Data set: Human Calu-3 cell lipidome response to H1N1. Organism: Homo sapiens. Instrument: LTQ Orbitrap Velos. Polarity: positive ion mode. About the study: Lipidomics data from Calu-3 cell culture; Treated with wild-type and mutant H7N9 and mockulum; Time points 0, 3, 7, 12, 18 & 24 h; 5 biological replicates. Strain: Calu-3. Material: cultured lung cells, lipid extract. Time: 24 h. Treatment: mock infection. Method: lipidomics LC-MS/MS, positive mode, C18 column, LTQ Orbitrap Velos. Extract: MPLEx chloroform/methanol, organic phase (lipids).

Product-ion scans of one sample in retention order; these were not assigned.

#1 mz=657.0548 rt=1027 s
m/e & INTENSITY \\
657.0530 & 1000 \\
601.2585 & 212 \\
600.2556 & 312 \\
599.2603 & 42 \\
545.1976 & 188 \\
544.1930 & 273 \\
543.1929 & 66 \\
420.2393 & 41 \\
390.9968 & 28 \\
365.1774 & 47 \\
364.1745 & 129 \\
363.1714 & 72 \\
311.3036 & 14 \\
308.1084 & 15 \\
225.7537 & 14 \\
217.7691 & 18 \\
168.0480 & 14 \\
133.0846 & 15 \\

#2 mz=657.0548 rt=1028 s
m/e & INTENSITY \\
639.4926 & 73 \\
638.1932 & 54 \\
601.2557 & 281 \\
600.2544 & 1000 \\
599.2971 & 184 \\
544.1953 & 62 \\
543.1246 & 45 \\

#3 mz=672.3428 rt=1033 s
m/e & INTENSITY \\
655.4658 & 1000 \\
654.5081 & 913 \\
653.8086 & 231 \\
650.8737 & 190 \\
636.3911 & 242 \\
627.2829 & 232 \\
626.2079 & 370 \\
617.2213 & 370 \\
612.3505 & 504 \\
590.3691 & 288 \\
587.1262 & 523 \\
574.7679 & 498 \\
571.0992 & 236 \\
553.4107 & 625 \\
527.9006 & 262 \\
509.2098 & 238 \\
492.3776 & 396 \\
482.2385 & 207 \\

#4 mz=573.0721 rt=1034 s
m/e & INTENSITY \\
573.0698 & 502 \\
517.0458 & 389 \\
501.3985 & 45 \\
446.9190 & 44 \\
429.2381 & 87 \\
261.0376 & 81 \\
255.2282 & 45 \\
247.0754 & 63 \\
237.7931 & 44 \\
208.9507 & 49 \\
184.0733 & 557 \\
154.9844 & 46 \\
133.0856 & 76 \\
127.0753 & 295 \\
113.0717 & 44 \\
109.0649 & 1000 \\
98.9844 & 106 \\
98.0966 & 43 \\

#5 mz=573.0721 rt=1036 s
m/e & INTENSITY \\
563.6989 & 93 \\
556.3690 & 260 \\
555.4087 & 1000 \\
554.4520 & 594 \\
542.4368 & 94 \\
537.1996 & 122 \\
529.4833 & 246 \\
520.7769 & 94 \\
517.1117 & 358 \\
515.5159 & 153 \\
513.3571 & 293 \\
499.4466 & 128 \\
488.1712 & 360 \\
468.3351 & 95 \\
441.2711 & 108 \\
424.9286 & 88 \\
261.0188 & 251 \\
184.0371 & 243 \\

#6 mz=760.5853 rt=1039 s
m/e & INTENSITY \\
743.4030 & 201 \\
742.3220 & 151 \\
701.3488 & 96 \\
675.1550 & 88 \\
658.1956 & 123 \\
657.1060 & 177 \\
606.6149 & 178 \\
575.4636 & 204 \\
518.3394 & 113 \\
505.2134 & 242 \\
504.1693 & 89 \\
503.1376 & 100 \\
431.0789 & 123 \\
429.1328 & 100 \\
282.9890 & 72 \\
282.0640 & 164 \\
281.0450 & 157 \\
183.9933 & 1000 \\

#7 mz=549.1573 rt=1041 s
m/e & INTENSITY \\
540.5922 & 270 \\
537.0067 & 64 \\
532.1747 & 1000 \\
531.3026 & 740 \\
530.3632 & 374 \\
493.1509 & 159 \\
490.2623 & 105 \\
489.2621 & 130 \\
462.2586 & 322 \\
461.3296 & 341 \\
444.2314 & 389 \\
443.3073 & 355 \\
433.1979 & 108 \\
429.2384 & 65 \\
355.1064 & 54 \\
207.9940 & 204 \\
183.9900 & 72 \\
116.9437 & 96 \\

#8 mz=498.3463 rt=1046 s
m/e & INTENSITY \\
480.3573 & 1000 \\
186.0787 & 47 \\
185.1242 & 107 \\
184.1056 & 168 \\

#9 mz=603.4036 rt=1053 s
m/e & INTENSITY \\
589.1671 & 129 \\
585.3450 & 170 \\
573.3721 & 146 \\
568.1728 & 124 \\
560.7358 & 155 \\
545.3922 & 207 \\
542.7946 & 233 \\
519.0212 & 126 \\
518.2896 & 1000 \\
505.2239 & 188 \\
471.2339 & 159 \\
464.2450 & 144 \\
406.1152 & 109 \\
379.3700 & 385 \\
341.1343 & 141 \\
265.2442 & 893 \\
217.1698 & 107 \\
165.0395 & 111 \\

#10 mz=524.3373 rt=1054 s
m/e & INTENSITY \\
506.3311 & 488 \\
185.9935 & 84 \\
184.9916 & 123 \\
183.9976 & 1000 \\

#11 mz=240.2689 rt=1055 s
m/e & INTENSITY \\
223.1132 & 180 \\
222.1890 & 1000 \\
208.1315 & 79 \\
204.2430 & 238 \\
196.0426 & 124 \\
195.0907 & 128 \\
182.1373 & 120 \\
181.0978 & 457 \\
179.0374 & 91 \\
168.1070 & 244 \\
165.1063 & 85 \\
163.1030 & 86 \\
151.1277 & 55 \\
142.8723 & 60 \\
142.1369 & 134 \\
133.1086 & 82 \\
110.1512 & 60 \\
109.1089 & 92 \\

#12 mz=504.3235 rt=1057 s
m/e & INTENSITY \\
487.3666 & 917 \\
486.3345 & 426 \\
461.3366 & 85 \\
460.3486 & 78 \\
459.3244 & 41 \\
448.3557 & 53 \\
445.3038 & 1000 \\
443.2331 & 70 \\
363.3165 & 562 \\

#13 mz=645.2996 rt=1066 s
m/e & INTENSITY \\
627.3782 & 57 \\
465.2305 & 1000 \\
328.1543 & 55 \\
286.9499 & 148 \\

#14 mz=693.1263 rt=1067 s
m/e & INTENSITY \\
680.4510 & 194 \\
676.2440 & 152 \\
675.4503 & 1000 \\
674.7549 & 702 \\
673.8983 & 151 \\
661.1910 & 186 \\
657.3916 & 243 \\
649.4899 & 123 \\
634.6599 & 120 \\
633.3084 & 166 \\
619.4039 & 169 \\
608.3489 & 287 \\
547.8757 & 129 \\
546.2954 & 202 \\
531.2808 & 169 \\
517.3964 & 136 \\
505.3455 & 122 \\
183.9930 & 860 \\

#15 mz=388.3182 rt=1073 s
m/e & INTENSITY \\
388.3154 & 175 \\
329.2082 & 57 \\
328.2053 & 161 \\
286.1755 & 105 \\
285.1733 & 48 \\
276.0631 & 46 \\
269.2476 & 1000 \\
266.2848 & 45 \\
178.0385 & 69 \\
160.0276 & 226 \\
133.0861 & 78 \\

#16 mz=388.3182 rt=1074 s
m/e & INTENSITY \\
371.2883 & 499 \\
370.3112 & 380 \\
350.2182 & 82 \\
346.9224 & 58 \\
345.1001 & 91 \\
331.2737 & 42 \\
328.9326 & 59 \\
328.0875 & 230 \\
327.1474 & 95 \\
318.1843 & 42 \\
307.1036 & 44 \\
269.3145 & 1000 \\
255.1832 & 44 \\
243.1442 & 60 \\
182.2158 & 51 \\
159.9296 & 41 \\

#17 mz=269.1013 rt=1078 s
m/e & INTENSITY \\
251.0685 & 1000 \\
241.2451 & 63 \\
237.2471 & 120 \\
233.2408 & 334 \\
225.2826 & 57 \\
223.0656 & 75 \\
219.2787 & 68 \\
215.2738 & 42 \\
213.1042 & 62 \\
209.1320 & 189 \\
193.2295 & 63 \\
163.1524 & 52 \\
135.0814 & 43 \\

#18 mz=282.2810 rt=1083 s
m/e & INTENSITY \\
265.2853 & 1000 \\
264.2136 & 754 \\
253.0273 & 79 \\
252.3117 & 361 \\
247.1896 & 77 \\
245.9871 & 64 \\
241.0553 & 185 \\
224.2270 & 205 \\
211.1898 & 55 \\
181.0939 & 138 \\
171.0778 & 198 \\
165.2060 & 97 \\
151.0812 & 72 \\
149.0787 & 273 \\
137.1741 & 75 \\
135.1269 & 111 \\
123.0646 & 143 \\
111.0195 & 211 \\

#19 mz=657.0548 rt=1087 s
m/e & INTENSITY \\
640.6744 & 131 \\
639.5327 & 1000 \\
638.4890 & 247 \\
629.4163 & 121 \\
612.3583 & 147 \\
600.2306 & 461 \\
599.0759 & 209 \\
597.2298 & 349 \\
596.0512 & 129 \\
587.1186 & 156 \\
571.3452 & 139 \\
545.4233 & 143 \\
544.0718 & 193 \\
427.9407 & 117 \\
355.3078 & 129 \\
301.2578 & 135 \\
271.2638 & 125 \\
217.0154 & 138 \\

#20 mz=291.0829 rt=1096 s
m/e & INTENSITY \\
289.1350 & 61 \\
274.2309 & 140 \\
273.1487 & 1000 \\
258.0406 & 40 \\
255.1494 & 145 \\
250.0018 & 54 \\
249.2119 & 111 \\
245.1707 & 84 \\
235.2206 & 191 \\
233.1309 & 49 \\
231.1624 & 111 \\
221.1521 & 47 \\
219.2700 & 66 \\
207.0151 & 139 \\
193.0100 & 91 \\
179.0705 & 226 \\
163.1226 & 66 \\
151.0933 & 109 \\

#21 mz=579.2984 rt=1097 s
m/e & INTENSITY \\
549.1575 & 155 \\
523.1041 & 394 \\
519.3058 & 168 \\
467.0403 & 128 \\
465.1795 & 174 \\
441.3546 & 578 \\
433.1532 & 108 \\
409.1173 & 145 \\
391.0107 & 1000 \\
372.9993 & 79 \\
327.0393 & 201 \\
309.0289 & 151 \\
279.1146 & 75 \\
279.0181 & 113 \\
217.0177 & 88 \\
163.0157 & 104 \\
147.1168 & 273 \\
117.0101 & 193 \\

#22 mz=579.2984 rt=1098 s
m/e & INTENSITY \\
562.2290 & 83 \\
561.3128 & 149 \\
549.1834 & 237 \\
524.1127 & 42 \\
523.0897 & 618 \\
521.3118 & 112 \\
520.5229 & 74 \\
519.3039 & 141 \\
467.0252 & 184 \\
465.1595 & 1000 \\
441.3698 & 195 \\
439.3880 & 42 \\
409.1519 & 57 \\
390.9905 & 269 \\
335.1631 & 56 \\
309.0574 & 41 \\

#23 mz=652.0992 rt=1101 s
m/e & INTENSITY \\
635.0345 & 1000 \\
633.4794 & 65 \\
596.3183 & 180 \\
595.3423 & 194 \\
220.2763 & 42 \\
219.1190 & 220 \\
171.0277 & 111 \\

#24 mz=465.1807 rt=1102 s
m/e & INTENSITY \\
447.2560 & 49 \\
446.3372 & 52 \\
433.1465 & 1000 \\
409.0935 & 572 \\
387.1856 & 725 \\
331.2141 & 45 \\
259.0154 & 48 \\

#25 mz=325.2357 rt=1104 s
m/e & INTENSITY \\
307.2206 & 1000 \\
297.2057 & 92 \\
289.3436 & 105 \\
283.1647 & 85 \\
281.2562 & 162 \\
269.2116 & 71 \\
267.2258 & 258 \\
265.2774 & 89 \\
259.2307 & 124 \\
251.1306 & 75 \\
247.1619 & 167 \\
233.2056 & 160 \\
231.0861 & 84 \\
227.1311 & 81 \\
221.1627 & 83 \\
219.1636 & 93 \\
205.0955 & 321 \\
185.0928 & 75 \\

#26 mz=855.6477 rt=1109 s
m/e & INTENSITY \\
838.6011 & 731 \\
837.4858 & 701 \\
811.6062 & 254 \\
803.2383 & 251 \\
796.5002 & 211 \\
795.6301 & 321 \\
772.8551 & 346 \\
771.4491 & 298 \\
769.5995 & 737 \\
726.3998 & 221 \\
627.5289 & 292 \\
600.4084 & 262 \\
599.3978 & 964 \\
573.6049 & 1000 \\
571.6906 & 279 \\
548.1951 & 263 \\
517.4100 & 209 \\
439.0962 & 227 \\

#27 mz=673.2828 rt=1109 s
m/e & INTENSITY \\
673.2919 & 121 \\
617.2191 & 544 \\
561.1570 & 1000 \\
505.0942 & 264 \\
387.1488 & 223 \\
331.0861 & 230 \\
198.9919 & 82 \\

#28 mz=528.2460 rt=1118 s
m/e & INTENSITY \\
511.2507 & 786 \\
510.4129 & 386 \\
469.2945 & 47 \\
353.1321 & 1000 \\
311.2243 & 41 \\
297.0727 & 114 \\
283.2346 & 213 \\
269.0822 & 96 \\
201.0461 & 44 \\
195.1571 & 371 \\
139.1387 & 44 \\
125.0622 & 54 \\

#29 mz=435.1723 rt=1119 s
m/e & INTENSITY \\
435.1773 & 899 \\
433.1616 & 277 \\
431.1457 & 46 \\
379.1068 & 61 \\
229.0024 & 340 \\
224.9788 & 1000 \\
223.9780 & 63 \\
212.9469 & 65 \\
210.9500 & 196 \\
208.9531 & 63 \\
183.0417 & 227 \\
165.0311 & 47 \\
98.9843 & 547 \\

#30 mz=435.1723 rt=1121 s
m/e & INTENSITY \\
433.1118 & 217 \\
418.2421 & 50 \\
417.3276 & 157 \\
379.0340 & 371 \\
324.8760 & 329 \\
323.8968 & 56 \\
322.8856 & 1000 \\
320.9005 & 306 \\
228.9365 & 396 \\
210.9748 & 42 \\

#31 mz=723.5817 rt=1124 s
m/e & INTENSITY \\
664.6407 & 63 \\
638.0832 & 220 \\
637.3442 & 57 \\
625.4513 & 125 \\
599.5010 & 162 \\
577.5189 & 209 \\
536.4498 & 62 \\
426.1521 & 96 \\
424.1345 & 102 \\
323.1071 & 62 \\
291.1383 & 139 \\
285.1741 & 329 \\
267.1630 & 366 \\
186.0773 & 274 \\
185.0765 & 320 \\
184.0731 & 1000 \\
146.9816 & 625 \\
133.0862 & 220 \\

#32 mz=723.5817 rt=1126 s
m/e & INTENSITY \\
706.4438 & 347 \\
705.3085 & 1000 \\
693.6110 & 183 \\
691.4520 & 370 \\
688.8278 & 162 \\
679.4757 & 411 \\
668.1788 & 243 \\
664.5839 & 226 \\
625.4264 & 344 \\
599.6360 & 589 \\
577.5071 & 200 \\
551.3054 & 162 \\
505.2847 & 220 \\
495.2222 & 237 \\
434.2621 & 166 \\
426.1706 & 353 \\
425.1790 & 169 \\
424.1458 & 275 \\

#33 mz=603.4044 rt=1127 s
m/e & INTENSITY \\
583.3113 & 289 \\
559.6605 & 315 \\
548.3002 & 300 \\
545.5389 & 880 \\
543.2748 & 622 \\
529.6265 & 599 \\
505.5719 & 418 \\
453.7311 & 305 \\
445.1568 & 233 \\
375.0716 & 263 \\
341.2854 & 440 \\
339.3993 & 452 \\
321.3925 & 297 \\
279.2359 & 401 \\
268.1994 & 257 \\
265.2637 & 1000 \\
163.1237 & 286 \\
149.1753 & 270 \\

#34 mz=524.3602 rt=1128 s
m/e & INTENSITY \\
524.3627 & 313 \\
506.3522 & 108 \\
463.2197 & 363 \\
274.1836 & 129 \\
273.1801 & 108 \\
199.1325 & 41 \\
186.0775 & 143 \\
185.0769 & 221 \\
184.0733 & 1000 \\
167.9798 & 87 \\
105.1105 & 78 \\
104.1071 & 302 \\

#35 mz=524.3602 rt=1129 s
m/e & INTENSITY \\
507.4532 & 468 \\
506.3554 & 1000 \\
473.3216 & 147 \\
463.2368 & 790 \\
339.3515 & 43 \\
331.2637 & 81 \\
274.2079 & 90 \\
273.2219 & 60 \\
186.0820 & 57 \\
185.0110 & 61 \\
184.0269 & 311 \\

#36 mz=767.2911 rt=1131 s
m/e & INTENSITY \\
767.2901 & 802 \\
433.1200 & 1000 \\
417.0892 & 62 \\
415.1094 & 255 \\
399.0782 & 552 \\
273.1802 & 59 \\

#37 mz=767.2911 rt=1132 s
m/e & INTENSITY \\
415.1114 & 1000 \\
399.0697 & 253 \\

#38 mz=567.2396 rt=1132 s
m/e & INTENSITY \\
559.9294 & 46 \\
509.2785 & 1000 \\
459.2118 & 47 \\
433.1187 & 60 \\
338.2373 & 181 \\
320.6917 & 48 \\
313.1515 & 46 \\
308.2267 & 261 \\
296.1973 & 61 \\
295.1944 & 484 \\
285.1734 & 611 \\
278.1872 & 56 \\
277.1841 & 659 \\
268.1694 & 79 \\
267.1633 & 472 \\
194.2456 & 41 \\
184.0724 & 128 \\
98.9772 & 48 \\

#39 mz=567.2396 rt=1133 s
m/e & INTENSITY \\
549.3597 & 202 \\
548.4225 & 52 \\
531.3066 & 42 \\
509.2925 & 1000 \\
507.3454 & 42 \\
506.3842 & 50 \\
339.1802 & 47 \\

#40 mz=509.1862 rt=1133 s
m/e & INTENSITY \\
509.1855 & 595 \\
453.1231 & 317 \\
397.0598 & 280 \\
368.2880 & 336 \\
367.2843 & 42 \\
321.0288 & 169 \\
241.0626 & 256 \\
223.0517 & 678 \\
184.0733 & 1000 \\
159.0806 & 254 \\

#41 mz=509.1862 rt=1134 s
m/e & INTENSITY \\
453.0998 & 1000 \\
368.2508 & 383 \\
367.2688 & 53 \\
183.9836 & 125 \\

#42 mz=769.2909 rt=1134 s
m/e & INTENSITY \\
769.2897 & 117 \\
435.1180 & 565 \\
434.1234 & 51 \\
433.1199 & 51 \\
419.0868 & 106 \\
417.1081 & 146 \\
401.0766 & 1000 \\
400.0815 & 91 \\
399.0784 & 83 \\
361.0445 & 42 \\
184.0733 & 48 \\

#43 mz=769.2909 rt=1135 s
m/e & INTENSITY \\
769.2858 & 1000 \\
710.6963 & 30 \\
621.2734 & 38 \\
563.2018 & 23 \\
417.0977 & 434 \\
416.2068 & 40 \\
415.1077 & 27 \\
401.0775 & 110 \\

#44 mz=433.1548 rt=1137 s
m/e & INTENSITY \\
377.0476 & 1000 \\
335.1308 & 678 \\
322.8947 & 92 \\
320.9302 & 441 \\
279.0354 & 284 \\
271.1769 & 86 \\
244.9225 & 85 \\
223.0550 & 77 \\
215.0771 & 106 \\

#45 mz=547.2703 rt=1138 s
m/e & INTENSITY \\
538.7708 & 130 \\
530.3781 & 1000 \\
529.3618 & 883 \\
528.3767 & 76 \\
511.5438 & 63 \\
506.0789 & 56 \\
504.3552 & 64 \\
503.2983 & 88 \\
491.2170 & 951 \\
490.1910 & 457 \\
489.3546 & 81 \\
488.2903 & 149 \\
487.2266 & 124 \\
435.3317 & 62 \\
353.1223 & 60 \\
323.2938 & 62 \\
319.1389 & 59 \\
221.0282 & 72 \\

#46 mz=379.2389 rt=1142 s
m/e & INTENSITY \\
379.2417 & 840 \\
361.2435 & 244 \\
343.3206 & 98 \\
323.1648 & 1000 \\
322.0817 & 155 \\
320.9437 & 43 \\
299.0340 & 158 \\
294.8421 & 40 \\
293.2412 & 47 \\
267.3134 & 67 \\
245.0901 & 44 \\
235.2821 & 50 \\
225.0715 & 104 \\
196.1448 & 82 \\

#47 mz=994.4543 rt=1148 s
m/e & INTENSITY \\
977.8225 & 298 \\
976.8359 & 597 \\
975.4297 & 1000 \\
965.6425 & 242 \\
965.0317 & 311 \\
951.9230 & 715 \\
939.5553 & 503 \\
934.7249 & 590 \\
934.0625 & 667 \\
912.5601 & 382 \\
909.8427 & 339 \\
907.5947 & 606 \\
787.7371 & 339 \\
745.6807 & 434 \\
676.4510 & 273 \\
666.4289 & 373 \\
586.0316 & 552 \\
506.3042 & 237 \\

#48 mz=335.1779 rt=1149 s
m/e & INTENSITY \\
316.9710 & 57 \\
294.1989 & 108 \\
283.2009 & 203 \\
279.1391 & 1000 \\
271.2126 & 177 \\
243.2087 & 173 \\
223.0895 & 219 \\
209.0924 & 119 \\
194.9959 & 56 \\
159.1045 & 65 \\

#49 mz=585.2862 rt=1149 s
m/e & INTENSITY \\
499.2101 & 116 \\
97.0762 & 1000 \\

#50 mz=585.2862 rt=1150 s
m/e & INTENSITY \\
576.3412 & 80 \\
568.3708 & 520 \\
567.3524 & 1000 \\
556.3592 & 106 \\
549.2401 & 99 \\
541.4849 & 57 \\
529.2532 & 81 \\
528.4212 & 52 \\
527.2469 & 75 \\
526.2258 & 54 \\
525.2052 & 277 \\
511.4157 & 56 \\
499.4377 & 118 \\
493.1255 & 68 \\
385.1832 & 51 \\
371.1796 & 99 \\
356.1711 & 216 \\
283.3506 & 66 \\

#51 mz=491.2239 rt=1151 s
m/e & INTENSITY \\
491.2210 & 1000 \\
435.1595 & 729 \\
434.1582 & 197 \\
379.0970 & 517 \\
378.0946 & 349 \\
377.0930 & 57 \\
323.0335 & 234 \\
322.0323 & 189 \\
321.0299 & 77 \\
184.0731 & 72 \\
149.0228 & 32 \\
147.0208 & 59 \\
117.0098 & 61 \\

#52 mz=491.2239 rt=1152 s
m/e & INTENSITY \\
435.1451 & 1000 \\
434.1362 & 309 \\
379.0977 & 403 \\
378.1223 & 173 \\
377.0480 & 54 \\

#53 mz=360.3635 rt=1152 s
m/e & INTENSITY \\
360.3663 & 805 \\
243.2830 & 124 \\
242.2614 & 205 \\
240.2577 & 1000 \\
120.0355 & 466 \\
119.0604 & 845 \\

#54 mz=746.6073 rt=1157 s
m/e & INTENSITY \\
729.5902 & 92 \\
728.3634 & 42 \\
605.6283 & 145 \\
547.3658 & 48 \\
183.9809 & 1000 \\

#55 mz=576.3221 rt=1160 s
m/e & INTENSITY \\
567.9814 & 40 \\
559.8810 & 81 \\
559.1030 & 645 \\
540.3293 & 46 \\
531.3343 & 211 \\
520.1325 & 100 \\
518.4816 & 172 \\
516.3322 & 67 \\
495.0371 & 42 \\
433.1266 & 1000 \\
427.3410 & 58 \\
413.3398 & 49 \\
184.0470 & 73 \\

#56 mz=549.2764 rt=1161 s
m/e & INTENSITY \\
462.2672 & 1000 \\
461.2635 & 442 \\
444.2555 & 260 \\
443.2516 & 70 \\
423.4391 & 61 \\
377.0881 & 104 \\
342.3085 & 243 \\
272.7750 & 55 \\
209.0011 & 76 \\
207.9974 & 398 \\
185.0777 & 133 \\
184.0732 & 907 \\
153.8828 & 59 \\
148.8281 & 56 \\
129.8818 & 53 \\
116.9567 & 61 \\
115.9314 & 53 \\
104.1071 & 165 \\

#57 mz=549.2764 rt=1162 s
m/e & INTENSITY \\
540.0942 & 55 \\
531.3242 & 1000 \\
530.3734 & 153 \\
493.2130 & 66 \\
492.4343 & 60 \\
491.2329 & 74 \\
490.3115 & 61 \\
489.2570 & 66 \\
464.2097 & 67 \\
462.2508 & 477 \\
461.3341 & 149 \\
453.3232 & 67 \\
444.3042 & 781 \\
443.3934 & 189 \\
434.1505 & 80 \\
433.1685 & 107 \\
208.0727 & 139 \\
184.0831 & 156 \\

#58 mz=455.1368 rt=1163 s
m/e & INTENSITY \\
446.8512 & 1000 \\
445.9391 & 114 \\
437.4034 & 628 \\
427.4640 & 68 \\
409.3571 & 61 \\
403.3856 & 63 \\
399.2523 & 75 \\
395.3746 & 120 \\
377.1730 & 52 \\
375.1828 & 136 \\
335.2871 & 78 \\
315.2782 & 83 \\
293.2518 & 66 \\
227.2123 & 84 \\
213.1222 & 390 \\
211.0195 & 110 \\
157.1484 & 62 \\
125.0952 & 57 \\

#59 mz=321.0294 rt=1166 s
m/e & INTENSITY \\
303.0153 & 42 \\
254.9897 & 202 \\
241.0109 & 483 \\
223.0381 & 173 \\
174.9434 & 93 \\
164.9529 & 93 \\
146.9211 & 1000 \\

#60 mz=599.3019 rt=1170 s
m/e & INTENSITY \\
590.1774 & 379 \\
581.3959 & 1000 \\
580.2248 & 719 \\
578.3351 & 446 \\
572.1600 & 496 \\
563.4232 & 427 \\
556.9130 & 530 \\
555.4609 & 654 \\
543.3038 & 740 \\
539.2625 & 466 \\
533.1049 & 455 \\
514.0304 & 955 \\
494.1837 & 424 \\
437.4600 & 454 \\
335.0822 & 444 \\
239.1886 & 401 \\
231.1704 & 560 \\
185.0420 & 661 \\
